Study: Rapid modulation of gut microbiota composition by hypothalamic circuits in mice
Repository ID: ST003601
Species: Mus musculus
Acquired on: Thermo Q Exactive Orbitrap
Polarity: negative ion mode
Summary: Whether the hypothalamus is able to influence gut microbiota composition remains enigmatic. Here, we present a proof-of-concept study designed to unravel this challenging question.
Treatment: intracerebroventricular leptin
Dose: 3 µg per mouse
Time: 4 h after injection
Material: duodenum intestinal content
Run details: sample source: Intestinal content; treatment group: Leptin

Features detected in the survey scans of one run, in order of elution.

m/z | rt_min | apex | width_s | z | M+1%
61.9900 | 0.29 | 5.0e4 | 23 | - | -
219.0149 | 0.40 | 3.5e4 | 29 | - | -
121.9454 | 0.45 | 6.8e5 | 36 | - | -
137.0002 | 0.45 | 5.5e4 | 16 | - | -
120.0217 | 0.45 | 2.4e4 | 23 | - | -
189.9325 | 0.51 | 5.8e4 | 29 | - | -
197.0231 | 0.51 | 2.7e4 | 33 | - | -
201.9979 | 0.51 | 2.4e4 | 23 | - | -
235.8647 | 0.56 | 2.7e4 | 26 | - | -
194.0834 | 0.56 | 2.4e4 | 36 | - | -
186.0427 | 0.62 | 3.1e4 | 33 | - | -
80.9753 | 0.67 | 9.4e5 | 48 | - | -
91.0015 | 0.67 | 5.0e5 | 36 | - | -
90.9818 | 0.67 | 1.1e5 | 26 | - | -
91.0285 | 0.67 | 8.2e4 | 29 | - | -
152.0113 | 0.67 | 2.5e4 | 26 | - | -
68.9958 | 0.73 | 9.3e5 | 20 | - | -
132.9931 | 0.73 | 6.6e5 | 17 | - | -
140.0115 | 0.73 | 6.7e4 | 26 | - | -
182.9985 | 0.78 | 2.7e5 | 23 | - | -
389.2005 | 0.78 | 2.5e5 | 10 | - | -
421.2255 | 0.78 | 1.3e5 | 13 | - | -
79.9565 | 0.78 | 6.7e4 | 10 | - | -
293.1783 | 0.84 | 7.7e5 | 13 | - | -
309.1739 | 0.84 | 6.9e5 | 10 | - | -
565.2848 | 0.89 | 5.0e5 | 10 | - | -
397.2263 | 0.89 | 3.0e5 | 10 | - | -
349.2396 | 0.89 | 9.7e4 | 20 | - | -
283.2641 | 0.89 | 9.3e4 | 24 | - | -
393.1924 | 0.95 | 4.5e5 | 14 | - | -
299.2594 | 0.95 | 4.5e5 | 17 | - | -
279.2330 | 0.95 | 3.7e5 | 34 | - | -
377.1987 | 0.95 | 3.6e5 | 17 | - | -
363.1819 | 0.95 | 2.4e5 | 14 | - | -
391.1781 | 0.95 | 1.9e5 | 14 | - | -
379.2134 | 0.95 | 1.9e5 | 14 | - | -
293.0496 | 0.95 | 1.8e5 | 10 | - | -
325.2386 | 0.95 | 1.1e5 | 37 | - | -
281.2484 | 0.95 | 9.3e4 | 20 | - | -
347.1865 | 0.95 | 8.9e4 | 24 | - | -
349.1661 | 0.95 | 8.7e4 | 20 | - | -
255.2331 | 0.95 | 8.1e4 | 14 | - | -
433.2250 | 1.01 | 2.9e5 | 14 | - | -
187.0985 | 1.01 | 2.3e5 | 20 | - | -
91.0276 | 1.01 | 1.5e5 | 63 | - | -
79.9550 | 1.01 | 7.1e4 | 17 | - | -
91.0120 | 1.01 | 6.7e4 | 34 | - | -
91.0137 | 1.01 | 4.9e4 | 24 | - | -
277.1227 | 1.06 | 8.4e5 | 14 | 1 | 10
510.2530 | 1.06 | 3.7e5 | 20 | 1 | 29
515.2654 | 1.06 | 2.5e5 | 14 | - | -
323.1285 | 1.06 | 1.5e5 | 10 | - | -
313.0995 | 1.12 | 5.0e5 | 23 | - | -
278.1069 | 1.12 | 2.8e5 | 14 | - | -
217.0657 | 1.12 | 1.9e5 | 10 | - | -
315.0964 | 1.12 | 1.8e5 | 26 | - | -
166.0156 | 1.12 | 1.5e5 | 20 | - | -
126.0210 | 1.12 | 8.6e4 | 24 | - | -
484.2730 | 1.12 | 8.6e4 | 13 | - | -
144.0467 | 1.12 | 6.3e4 | 14 | - | -
153.0317 | 1.12 | 5.3e4 | 13 | - | -
121.0309 | 1.18 | 9.3e5 | 10 | - | -
340.1188 | 1.18 | 8.9e5 | 20 | 1 | 12
148.0451 | 1.18 | 6.2e5 | 10 | - | -
185.0829 | 1.18 | 5.3e5 | 17 | - | -
280.0609 | 1.18 | 1.3e5 | 13 | - | -
132.0501 | 1.18 | 9.9e4 | 20 | - | -
136.0530 | 1.18 | 7.8e4 | 17 | - | -
92.9755 | 1.18 | 5.5e4 | 13 | - | -
141.9250 | 1.23 | 6.6e5 | 13 | - | -
281.0990 | 1.23 | 5.5e5 | 17 | - | -
233.1551 | 1.23 | 4.9e5 | 17 | - | -
221.0130 | 1.23 | 3.8e5 | 13 | - | -
121.0057 | 1.23 | 2.9e5 | 13 | - | -
267.1600 | 1.23 | 2.9e5 | 13 | - | -
118.0173 | 1.23 | 1.5e5 | 20 | - | -
143.0725 | 1.23 | 1.4e5 | 20 | - | -
109.0420 | 1.23 | 1.1e5 | 13 | - | -
169.0882 | 1.23 | 7.9e4 | 17 | - | -
69.0095 | 1.23 | 5.9e4 | 17 | - | -
100.0049 | 1.23 | 3.4e4 | 20 | - | -
201.1139 | 1.29 | 6.9e5 | 13 | - | -
218.9656 | 1.29 | 6.4e5 | 10 | - | -
79.9577 | 1.29 | 3.0e5 | 17 | - | -
140.9874 | 1.29 | 1.5e5 | 13 | - | -
126.9304 | 1.29 | 1.2e5 | 23 | - | -
72.9933 | 1.29 | 5.4e4 | 17 | - | -
242.1401 | 1.34 | 8.2e5 | 26 | - | -
127.0414 | 1.34 | 6.7e5 | 13 | - | -
101.0254 | 1.34 | 6.4e5 | 10 | - | -
387.2392 | 1.34 | 5.0e5 | 13 | - | -
372.1966 | 1.34 | 4.2e5 | 10 | - | -
134.0009 | 1.34 | 3.8e5 | 20 | - | -
87.0094 | 1.34 | 3.7e5 | 20 | - | -
173.0829 | 1.34 | 3.6e5 | 16 | - | -
253.1446 | 1.34 | 3.4e5 | 16 | - | -
367.2133 | 1.34 | 2.9e5 | 13 | - | -
61.9863 | 1.34 | 2.8e5 | 13 | - | -
345.1709 | 1.34 | 2.5e5 | 20 | - | -
369.2284 | 1.34 | 2.3e5 | 13 | - | -
251.0596 | 1.34 | 2.2e5 | 23 | - | -
113.0257 | 1.34 | 2.1e5 | 20 | - | -
159.0674 | 1.34 | 2.1e5 | 26 | - | -
183.0043 | 1.34 | 2.0e5 | 30 | - | -
495.3332 | 1.34 | 2.0e5 | 10 | - | -
149.0475 | 1.34 | 1.9e5 | 20 | - | -
239.1289 | 1.34 | 1.7e5 | 10 | - | -
297.1706 | 1.34 | 1.5e5 | 10 | - | -
185.1191 | 1.34 | 1.4e5 | 13 | - | -
269.1395 | 1.34 | 1.3e5 | 13 | - | -
533.3117 | 1.34 | 8.9e4 | 13 | - | -
283.1550 | 1.40 | 6.9e5 | 10 | - | -
389.2548 | 1.40 | 6.7e5 | 10 | - | -
71.0139 | 1.40 | 5.2e5 | 10 | - | -
349.2022 | 1.40 | 4.8e5 | 10 | - | -
214.1092 | 1.40 | 4.2e5 | 16 | - | -
249.0440 | 1.40 | 2.7e5 | 23 | - | -
94.0055 | 1.40 | 2.4e5 | 20 | - | -
100.9346 | 1.40 | 2.2e5 | 26 | - | -
395.2080 | 1.40 | 2.0e5 | 20 | - | -
293.1790 | 1.45 | 4.5e5 | 23 | - | -
209.0494 | 1.45 | 2.9e5 | 16 | - | -
363.2185 | 1.45 | 2.9e5 | 10 | - | -
191.0105 | 1.45 | 1.9e5 | 23 | - | -
279.0541 | 1.45 | 1.5e5 | 16 | - | -
176.0396 | 1.51 | 7.9e5 | 20 | - | -
277.1225 | 1.51 | 7.3e5 | 10 | - | -
204.0672 | 1.51 | 6.5e5 | 13 | - | -
403.2361 | 1.51 | 4.9e5 | 20 | - | -
144.0678 | 1.51 | 4.7e5 | 13 | - | -
374.1760 | 1.51 | 2.7e5 | 10 | - | -
171.0787 | 1.51 | 2.5e5 | 10 | - | -
91.9909 | 1.51 | 2.3e5 | 20 | - | -
142.0521 | 1.51 | 2.0e5 | 13 | - | -
243.1239 | 1.51 | 1.9e5 | 16 | - | -
116.9085 | 1.51 | 1.7e5 | 20 | - | -
151.0412 | 1.51 | 1.6e5 | 29 | - | -
192.0675 | 1.51 | 1.6e5 | 20 | - | -
215.0925 | 1.51 | 7.4e4 | 29 | - | -
126.9534 | 1.56 | 4.3e5 | 26 | - | -
326.2088 | 1.56 | 4.1e5 | 13 | - | -
370.2346 | 1.56 | 2.4e5 | 16 | - | -
365.1977 | 1.56 | 1.1e5 | 29 | - | -
340.2244 | 1.61 | 7.8e5 | 16 | - | -
383.2302 | 1.61 | 6.0e5 | 10 | - | -
203.0505 | 1.61 | 3.3e5 | 13 | - | -
89.0032 | 1.61 | 3.1e5 | 13 | - | -
356.2194 | 1.61 | 2.4e5 | 20 | - | -
347.1867 | 1.61 | 1.8e5 | 26 | - | -
399.2033 | 1.61 | 1.7e5 | 29 | - | -
383.2078 | 1.61 | 1.6e5 | 26 | - | -
192.9820 | 1.61 | 1.5e5 | 23 | - | -
71.0139 | 1.61 | 1.4e5 | 13 | - | -
397.2243 | 1.61 | 1.2e5 | 20 | - | -
394.1738 | 1.61 | 5.9e4 | 29 | - | -
145.0631 | 1.61 | 5.6e4 | 26 | - | -
363.0181 | 1.67 | 8.4e5 | 10 | - | -
208.9864 | 1.67 | 7.7e5 | 10 | - | -
261.0073 | 1.67 | 7.5e5 | 10 | - | -
236.0051 | 1.67 | 6.2e5 | 10 | - | -
413.2185 | 1.67 | 5.0e5 | 10 | 1 | 31
346.1331 | 1.67 | 4.1e5 | 10 | - | -
188.9505 | 1.67 | 4.1e5 | 29 | - | -
276.0183 | 1.67 | 2.3e5 | 13 | - | -
353.0339 | 1.67 | 2.1e5 | 13 | - | -
471.2426 | 1.67 | 1.3e5 | 13 | - | -
243.9681 | 1.67 | 9.2e4 | 20 | - | -
178.9782 | 1.67 | 8.9e4 | 46 | - | -
391.2701 | 1.67 | 8.5e4 | 23 | - | -
146.0293 | 1.67 | 5.0e4 | 43 | - | -
426.1957 | 1.72 | 8.0e5 | 10 | 1 | 24
388.1801 | 1.72 | 6.2e5 | 13 | 1 | 19
128.9842 | 1.72 | 5.4e5 | 13 | - | -
387.2027 | 1.72 | 5.1e5 | 13 | - | -
132.8691 | 1.72 | 4.2e5 | 16 | - | -
411.2026 | 1.72 | 1.2e5 | 20 | - | -
304.1224 | 1.72 | 1.2e5 | 26 | - | -
249.0075 | 1.72 | 8.4e4 | 23 | - | -
571.2942 | 1.72 | 6.2e4 | 13 | - | -
343.1764 | 1.78 | 9.1e5 | 10 | - | -
188.0936 | 1.78 | 7.5e5 | 16 | - | -
379.2127 | 1.78 | 4.8e5 | 23 | 1 | 22
133.0519 | 1.78 | 3.0e5 | 20 | - | -
415.1996 | 1.78 | 2.9e5 | 13 | - | -
377.1972 | 1.78 | 2.6e5 | 23 | - | -
465.3223 | 1.78 | 2.4e5 | 16 | - | -
159.0309 | 1.78 | 2.4e5 | 16 | - | -
84.0096 | 1.78 | 1.8e5 | 26 | - | -
75.0090 | 1.78 | 1.7e5 | 26 | - | -
358.1698 | 1.78 | 1.1e5 | 16 | - | -
425.2185 | 1.78 | 1.0e5 | 20 | - | -
356.1827 | 1.78 | 9.2e4 | 16 | - | -
413.2408 | 1.78 | 5.9e4 | 16 | - | -
273.0376 | 1.83 | 8.0e5 | 20 | - | -
275.0352 | 1.83 | 2.3e5 | 16 | - | -
492.2783 | 1.83 | 2.0e5 | 20 | - | -
275.0235 | 1.83 | 1.8e5 | 13 | - | -
480.2790 | 1.89 | 7.2e5 | 13 | 1 | 29
277.0591 | 1.89 | 7.2e5 | 13 | - | -
416.2116 | 1.89 | 6.1e5 | 17 | 1 | 40
152.9875 | 1.89 | 5.9e5 | 13 | - | -
527.2676 | 1.89 | 5.4e5 | 13 | 1 | 31
374.1646 | 1.89 | 4.9e5 | 13 | - | -
418.2271 | 1.89 | 4.6e5 | 20 | 1 | 27
213.0412 | 1.89 | 4.3e5 | 30 | - | -
153.0205 | 1.89 | 3.5e5 | 33 | - | -
629.3350 | 1.89 | 3.1e5 | 13 | - | -
127.0414 | 1.89 | 3.1e5 | 17 | - | -
266.0690 | 1.89 | 2.7e5 | 20 | - | -
360.1854 | 1.89 | 2.4e5 | 16 | - | -
639.4120 | 1.89 | 2.4e5 | 13 | - | -
171.0310 | 1.89 | 2.1e5 | 26 | - | -
344.1543 | 1.89 | 1.6e5 | 26 | - | -
516.2899 | 1.89 | 1.2e5 | 20 | - | -
354.1386 | 1.89 | 1.1e5 | 36 | - | -
372.1492 | 1.89 | 7.9e4 | 49 | - | -
358.1334 | 1.89 | 7.1e4 | 26 | - | -
106.0058 | 1.89 | 6.6e4 | 46 | - | -
294.0466 | 1.94 | 8.8e5 | 23 | - | -
360.1489 | 1.94 | 8.5e5 | 16 | 1 | 15
178.8814 | 1.94 | 7.4e5 | 13 | - | -
540.2992 | 1.94 | 6.4e5 | 13 | - | -
253.0177 | 1.94 | 6.3e5 | 16 | - | -
317.0338 | 1.94 | 6.1e5 | 10 | - | -
545.2779 | 1.94 | 5.2e5 | 13 | - | -
362.1642 | 1.94 | 4.5e5 | 13 | 1 | 20
543.2619 | 1.94 | 3.0e5 | 20 | - | -
499.2735 | 1.94 | 2.7e5 | 16 | - | -
637.3963 | 1.94 | 1.2e5 | 20 | - | -
425.1818 | 1.94 | 7.7e4 | 13 | - | -
227.1042 | 2.00 | 7.3e5 | 13 | - | -
367.0870 | 2.00 | 3.9e5 | 16 | - | -
390.1594 | 2.00 | 3.8e5 | 13 | - | -
89.0483 | 2.00 | 7.8e4 | 30 | - | -
124.9894 | 2.05 | 8.0e5 | 10 | - | -
175.0258 | 2.05 | 7.8e5 | 20 | - | -
291.0359 | 2.05 | 4.1e5 | 13 | - | -
378.1597 | 2.05 | 3.7e5 | 16 | - | -
469.2808 | 2.05 | 2.4e5 | 20 | - | -
61.9863 | 2.05 | 1.5e5 | 16 | - | -
423.2752 | 2.05 | 9.9e4 | 36 | - | -
68.9939 | 2.05 | 6.8e4 | 36 | - | -
478.3174 | 2.11 | 7.8e5 | 16 | 1 | 39
334.9758 | 2.11 | 7.7e5 | 13 | - | -
332.1287 | 2.11 | 3.9e5 | 10 | - | -
74.0249 | 2.11 | 3.0e5 | 10 | - | -
525.2523 | 2.11 | 2.7e5 | 16 | - | -
162.0242 | 2.11 | 2.7e5 | 13 | - | -
157.0153 | 2.11 | 2.3e5 | 10 | - | -
117.0571 | 2.11 | 2.2e5 | 46 | - | -
330.1493 | 2.11 | 2.1e5 | 13 | - | -
352.1260 | 2.11 | 2.0e5 | 10 | - | -
229.0062 | 2.11 | 2.0e5 | 88 | - | -
378.0504 | 2.11 | 1.8e5 | 10 | - | -
383.1718 | 2.11 | 1.2e5 | 23 | - | -
150.9927 | 2.11 | 8.8e4 | 104 | - | -
193.0364 | 2.11 | 8.3e4 | 40 | - | -
182.9753 | 2.11 | 6.5e4 | 33 | - | -
68.9958 | 2.16 | 9.1e5 | 49 | - | -
631.3508 | 2.16 | 3.3e5 | 23 | 1 | 55
298.1773 | 2.16 | 2.1e5 | 16 | - | -
321.0832 | 2.16 | 1.9e5 | 16 | - | -
427.2568 | 2.16 | 1.6e5 | 26 | - | -
377.1969 | 2.16 | 1.4e5 | 10 | - | -
272.1251 | 2.22 | 7.1e5 | 10 | - | -
464.3018 | 2.22 | 4.2e5 | 20 | - | -
841.5058 | 2.22 | 2.5e5 | 13 | - | -
277.0863 | 2.22 | 2.3e5 | 20 | - | -
342.2038 | 2.22 | 2.3e5 | 16 | - | -
148.0451 | 2.22 | 1.6e5 | 10 | - | -
645.3293 | 2.22 | 1.4e5 | 17 | - | -
314.1722 | 2.22 | 7.2e4 | 20 | - | -
778.5714 | 2.27 | 7.1e5 | 17 | - | -
491.2286 | 2.27 | 6.9e5 | 13 | - | -
87.0093 | 2.27 | 3.3e5 | 33 | - | -
349.0028 | 2.27 | 3.3e5 | 13 | - | -
515.3043 | 2.27 | 2.9e5 | 26 | 1 | 29
397.2460 | 2.27 | 2.4e5 | 20 | - | -
393.1627 | 2.27 | 1.5e5 | 13 | - | -
174.0601 | 2.27 | 7.3e4 | 30 | - | -
381.2286 | 2.33 | 6.7e5 | 16 | - | -
383.2303 | 2.33 | 5.2e5 | 13 | 1 | 22
275.0706 | 2.33 | 4.9e5 | 10 | - | -
454.2672 | 2.33 | 4.7e5 | 13 | - | -
229.1197 | 2.33 | 3.0e5 | 10 | - | -
328.1880 | 2.33 | 2.4e5 | 20 | - | -
356.1540 | 2.33 | 2.4e5 | 20 | - | -
366.1441 | 2.33 | 2.0e5 | 13 | - | -
427.2340 | 2.33 | 1.7e5 | 20 | - | -
442.1909 | 2.33 | 1.7e5 | 16 | - | -
443.2306 | 2.33 | 1.5e5 | 23 | - | -
80.9654 | 2.33 | 1.5e5 | 33 | - | -
411.2615 | 2.33 | 1.4e5 | 17 | - | -
183.0053 | 2.33 | 1.4e5 | 43 | - | -
215.1041 | 2.33 | 1.2e5 | 13 | - | -
445.2451 | 2.33 | 6.3e4 | 13 | - | -
819.5179 | 2.38 | 8.6e5 | 13 | 1 | 33
347.1351 | 2.38 | 8.1e5 | 13 | - | -
374.1283 | 2.38 | 6.9e5 | 13 | - | -
232.0653 | 2.38 | 5.5e5 | 13 | - | -
390.1959 | 2.38 | 5.0e5 | 23 | 1 | 21
417.2141 | 2.38 | 3.9e5 | 20 | - | -
150.9815 | 2.38 | 3.2e5 | 26 | - | -
146.0471 | 2.38 | 3.1e5 | 16 | - | -
242.9471 | 2.38 | 3.0e5 | 13 | - | -
385.0814 | 2.38 | 2.4e5 | 16 | - | -
497.2404 | 2.38 | 2.4e5 | 10 | - | -
443.2510 | 2.38 | 2.3e5 | 13 | - | -
178.0004 | 2.38 | 2.1e5 | 16 | - | -
298.9994 | 2.38 | 1.8e5 | 13 | - | -
223.0577 | 2.38 | 1.7e5 | 13 | - | -
249.0076 | 2.38 | 1.6e5 | 16 | - | -
261.0549 | 2.38 | 1.5e5 | 20 | - | -
355.1991 | 2.38 | 1.5e5 | 20 | - | -
244.9439 | 2.38 | 1.4e5 | 13 | - | -
493.2448 | 2.38 | 1.3e5 | 33 | - | -
191.0205 | 2.38 | 1.1e5 | 20 | - | -
126.0211 | 2.38 | 9.8e4 | 23 | - | -
162.8952 | 2.38 | 8.6e4 | 20 | - | -
84.9913 | 2.38 | 7.4e4 | 114 | - | -
430.1908 | 2.38 | 5.0e4 | 30 | - | -
375.2759 | 2.38 | 4.5e4 | 55 | - | -
356.1828 | 2.43 | 4.6e5 | 13 | - | -
115.0093 | 2.43 | 4.5e5 | 13 | - | -
793.5049 | 2.43 | 3.4e5 | 13 | 1 | 52
540.3361 | 2.43 | 3.1e5 | 23 | - | -
357.1780 | 2.43 | 2.7e5 | 16 | - | -
495.2237 | 2.43 | 2.7e5 | 13 | - | -
376.1802 | 2.43 | 2.5e5 | 23 | - | -
439.0707 | 2.43 | 2.5e5 | 26 | - | -
79.9568 | 2.43 | 2.2e5 | 23 | - | -
795.5181 | 2.43 | 1.7e5 | 13 | - | -
373.1505 | 2.43 | 1.7e5 | 20 | - | -
392.1587 | 2.43 | 1.5e5 | 16 | - | -
425.2406 | 2.43 | 1.1e5 | 13 | - | -
372.1782 | 2.43 | 1.0e5 | 29 | - | -
358.1986 | 2.43 | 8.3e4 | 16 | - | -
183.0556 | 2.43 | 6.0e4 | 46 | - | -
171.0788 | 2.43 | 4.4e4 | 23 | - | -
135.0213 | 2.43 | 4.2e4 | 52 | - | -
203.0206 | 2.49 | 6.2e5 | 16 | - | -
91.0016 | 2.49 | 5.3e5 | 62 | - | -
403.1548 | 2.49 | 3.9e5 | 13 | - | -
197.9763 | 2.49 | 3.1e5 | 13 | - | -
445.2081 | 2.49 | 2.4e5 | 13 | - | -
178.9667 | 2.49 | 2.2e5 | 13 | - | -
138.0321 | 2.49 | 8.2e4 | 62 | - | -
73.9708 | 2.49 | 5.9e4 | 75 | - | -
379.1393 | 2.54 | 8.7e5 | 13 | - | -
413.2187 | 2.54 | 3.4e5 | 20 | - | -
381.1364 | 2.54 | 2.9e5 | 13 | - | -
840.4481 | 2.54 | 2.7e5 | 16 | - | -
293.0515 | 2.54 | 2.7e5 | 13 | - | -
360.1239 | 2.54 | 1.9e5 | 23 | - | -
271.1297 | 2.54 | 1.5e5 | 13 | - | -
285.1456 | 2.54 | 1.4e5 | 16 | - | -
145.0632 | 2.54 | 1.4e5 | 29 | - | -
229.0131 | 2.54 | 5.7e4 | 33 | - | -
538.3200 | 2.60 | 8.8e5 | 20 | 1 | 28
271.0046 | 2.60 | 8.2e5 | 16 | - | -
334.1332 | 2.60 | 8.0e5 | 20 | 1 | 12
105.0205 | 2.60 | 7.8e5 | 13 | - | -
771.5210 | 2.60 | 7.6e5 | 13 | 1 | 49
408.1338 | 2.60 | 7.4e5 | 13 | - | -
267.0276 | 2.60 | 7.2e5 | 13 | - | -
401.2046 | 2.60 | 6.9e5 | 13 | - | -
180.0348 | 2.60 | 6.8e5 | 10 | - | -
529.2836 | 2.60 | 6.6e5 | 13 | 1 | 38
545.2780 | 2.60 | 6.2e5 | 13 | 1 | 25
237.0807 | 2.60 | 6.2e5 | 10 | - | -
348.1491 | 2.60 | 5.9e5 | 13 | - | -
427.1977 | 2.60 | 5.7e5 | 13 | 1 | 22
503.2174 | 2.60 | 5.7e5 | 13 | - | -
190.0190 | 2.60 | 5.6e5 | 13 | - | -
474.1807 | 2.60 | 5.2e5 | 10 | - | -
133.0520 | 2.60 | 5.1e5 | 13 | - | -
273.0380 | 2.60 | 5.0e5 | 20 | - | -
531.2996 | 2.60 | 5.0e5 | 13 | 1 | 22
369.2148 | 2.60 | 4.9e5 | 16 | - | -
751.5320 | 2.60 | 4.7e5 | 13 | - | -
169.0517 | 2.60 | 4.6e5 | 45 | - | -
723.4992 | 2.60 | 4.2e5 | 13 | - | -
501.2887 | 2.60 | 4.2e5 | 13 | - | -
130.9313 | 2.60 | 3.9e5 | 16 | - | -
368.1177 | 2.60 | 3.8e5 | 13 | - | -
83.0255 | 2.60 | 3.7e5 | 20 | - | -
251.0598 | 2.60 | 3.6e5 | 13 | - | -
245.9844 | 2.60 | 3.3e5 | 13 | - | -
306.1381 | 2.60 | 3.2e5 | 10 | - | -
223.0651 | 2.60 | 3.0e5 | 10 | - | -
386.1649 | 2.60 | 2.9e5 | 13 | - | -
304.1224 | 2.60 | 2.9e5 | 10 | - | -
84.0096 | 2.60 | 2.8e5 | 13 | - | -
496.2360 | 2.60 | 2.8e5 | 19 | - | -
285.0075 | 2.60 | 2.7e5 | 13 | - | -
492.2426 | 2.60 | 2.6e5 | 16 | - | -
110.9771 | 2.60 | 2.6e5 | 16 | - | -
301.1407 | 2.60 | 2.6e5 | 10 | - | -
103.0048 | 2.60 | 2.5e5 | 13 | - | -
403.1981 | 2.60 | 2.5e5 | 16 | - | -
